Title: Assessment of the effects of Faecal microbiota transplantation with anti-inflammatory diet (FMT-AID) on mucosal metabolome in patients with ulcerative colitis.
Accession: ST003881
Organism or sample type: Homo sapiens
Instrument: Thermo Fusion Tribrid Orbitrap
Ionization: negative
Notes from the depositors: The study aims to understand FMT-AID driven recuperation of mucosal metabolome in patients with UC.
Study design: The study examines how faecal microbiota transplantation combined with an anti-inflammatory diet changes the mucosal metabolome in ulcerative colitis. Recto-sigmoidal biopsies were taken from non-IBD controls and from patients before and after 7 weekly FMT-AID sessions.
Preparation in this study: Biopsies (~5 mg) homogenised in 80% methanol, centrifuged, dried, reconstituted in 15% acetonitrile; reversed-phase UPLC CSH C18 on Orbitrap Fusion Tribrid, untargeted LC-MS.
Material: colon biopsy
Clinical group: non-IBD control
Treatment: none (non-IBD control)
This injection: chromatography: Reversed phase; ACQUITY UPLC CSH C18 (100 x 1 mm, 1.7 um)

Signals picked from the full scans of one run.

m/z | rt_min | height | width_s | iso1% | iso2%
174.9604 | 7.20 | 9.8e3 | 39 | - | -
213.1133 | 7.20 | 9.0e3 | 20 | - | -
257.1032 | 7.20 | 8.5e3 | 11 | - | -
237.0617 | 7.20 | 7.4e3 | 78 | - | -
181.0506 | 7.20 | 6.5e3 | 14 | - | -
328.8898 | 7.20 | 6.4e3 | 12 | - | -
278.1148 | 7.23 | 4.3e4 | 7 | - | -
232.9148 | 7.23 | 2.2e4 | 280 | - | -
176.9603 | 7.23 | 1.8e4 | 314 | - | -
199.0588 | 7.23 | 1.5e4 | 12 | - | -
385.8678 | 7.23 | 7.0e3 | 39 | - | -
303.2331 | 7.23 | 6.0e3 | 20 | - | -
146.0246 | 7.23 | 4.8e3 | 16 | - | -
310.1411 | 7.26 | 3.0e4 | 9 | - | -
130.9288 | 7.26 | 1.0e4 | 62 | - | -
152.9957 | 7.26 | 4.6e3 | 9 | - | -
146.9232 | 7.29 | 3.7e4 | 7 | - | -
460.2417 | 7.29 | 3.0e4 | 7 | - | -
495.2100 | 7.29 | 1.4e4 | 12 | - | -
234.9119 | 7.29 | 1.0e4 | 82 | - | -
746.3373 | 7.29 | 9.6e3 | 9 | - | -
293.1144 | 7.29 | 9.3e3 | 7 | - | -
180.8996 | 7.29 | 7.0e3 | 80 | - | -
143.9349 | 7.29 | 6.2e3 | 32 | - | -
164.0716 | 7.29 | 5.3e3 | 23 | - | -
196.9852 | 7.32 | 1.5e4 | 27 | - | -
427.2189 | 7.32 | 1.1e4 | 7 | - | -
193.9519 | 7.35 | 1.4e4 | 233 | - | -
276.0992 | 7.35 | 1.3e4 | 11 | - | -
448.1462 | 7.35 | 1.1e4 | 41 | - | -
167.0349 | 7.35 | 9.1e3 | 128 | - | -
277.8769 | 7.35 | 8.3e3 | 20 | - | -
314.8740 | 7.35 | 6.9e3 | 25 | - | -
170.9442 | 7.35 | 5.5e3 | 20 | - | -
90.9940 | 7.38 | 3.4e4 | 28 | - | -
177.9570 | 7.38 | 2.2e4 | 227 | - | -
203.0925 | 7.38 | 2.1e4 | 11 | - | -
181.9917 | 7.38 | 1.2e4 | 69 | - | -
327.9213 | 7.38 | 8.7e3 | 80 | - | -
171.9863 | 7.38 | 7.5e3 | 39 | - | -
197.9632 | 7.38 | 7.3e3 | 133 | - | -
221.0103 | 7.38 | 7.0e3 | 25 | - | -
395.9089 | 7.38 | 6.0e3 | 20 | - | -
464.8787 | 7.38 | 5.2e3 | 18 | - | -
392.8697 | 7.38 | 4.6e3 | 12 | - | -
208.0616 | 7.41 | 6.6e4 | 9 | - | -
436.1728 | 7.41 | 2.4e4 | 9 | - | -
138.9800 | 7.41 | 8.9e3 | 281 | - | -
163.8973 | 7.41 | 7.1e3 | 43 | - | -
336.8560 | 7.41 | 6.1e3 | 51 | - | -
198.9226 | 7.41 | 5.5e3 | 23 | - | -
372.9016 | 7.44 | 4.3e4 | 227 | - | -
248.1042 | 7.44 | 3.8e4 | 7 | - | -
172.0978 | 7.44 | 2.0e4 | 121 | - | -
288.9366 | 7.44 | 8.3e3 | 133 | - | -
133.0141 | 7.44 | 8.2e3 | 67 | - | -
139.0148 | 7.44 | 6.2e3 | 27 | - | -
190.9461 | 7.44 | 5.8e3 | 9 | - | -
91.0132 | 7.47 | 4.2e4 | 16 | - | -
192.0666 | 7.47 | 2.1e4 | 11 | - | -
121.9439 | 7.47 | 1.1e4 | 233 | - | -
159.9792 | 7.47 | 9.4e3 | 145 | - | -
249.9640 | 7.47 | 7.7e3 | 140 | - | -
644.8515 | 7.47 | 7.4e3 | 137 | - | -
226.9276 | 7.47 | 7.3e3 | 23 | - | -
240.9288 | 7.47 | 7.0e3 | 16 | - | -
109.0293 | 7.47 | 6.7e3 | 57 | - | -
365.1285 | 7.47 | 6.1e3 | 32 | - | -
232.9352 | 7.47 | 5.7e3 | 12 | - | -
279.0810 | 7.50 | 1.0e4 | 7 | - | -
302.8993 | 7.50 | 7.3e3 | 46 | - | -
150.9826 | 7.50 | 7.2e3 | 30 | - | -
184.9930 | 7.50 | 7.1e3 | 64 | - | -
265.9508 | 7.50 | 5.8e3 | 44 | - | -
178.0509 | 7.50 | 5.3e3 | 16 | - | -
215.9218 | 7.53 | 2.5e4 | 162 | - | -
275.1040 | 7.53 | 1.5e4 | 9 | - | -
228.9603 | 7.53 | 1.4e4 | 197 | - | -
196.9854 | 7.53 | 1.3e4 | 25 | - | -
308.1254 | 7.53 | 8.9e3 | 9 | - | -
198.0408 | 7.53 | 5.5e3 | 23 | - | -
319.0956 | 7.56 | 5.6e4 | 16 | 14 | 30
346.1146 | 7.56 | 1.5e4 | 16 | - | -
180.0666 | 7.56 | 8.5e3 | 23 | - | -
174.9299 | 7.56 | 6.7e3 | 35 | - | -
209.0456 | 7.59 | 3.6e4 | 9 | - | -
247.1188 | 7.59 | 3.4e4 | 14 | - | -
224.0565 | 7.59 | 3.3e4 | 9 | - | -
514.2998 | 7.59 | 3.1e4 | 7 | - | -
256.0287 | 7.59 | 1.0e4 | 87 | - | -
130.9286 | 7.59 | 9.4e3 | 7 | - | -
374.9066 | 7.59 | 9.0e3 | 128 | - | -
526.8492 | 7.59 | 7.1e3 | 46 | - | -
122.9754 | 7.59 | 5.7e3 | 18 | - | -
174.0020 | 7.62 | 3.6e4 | 106 | - | -
204.0666 | 7.62 | 3.3e4 | 7 | - | -
225.0170 | 7.62 | 8.5e3 | 179 | - | -
127.0035 | 7.62 | 7.4e3 | 32 | - | -
440.8891 | 7.65 | 3.5e4 | 172 | - | -
322.1145 | 7.65 | 3.4e4 | 193 | - | -
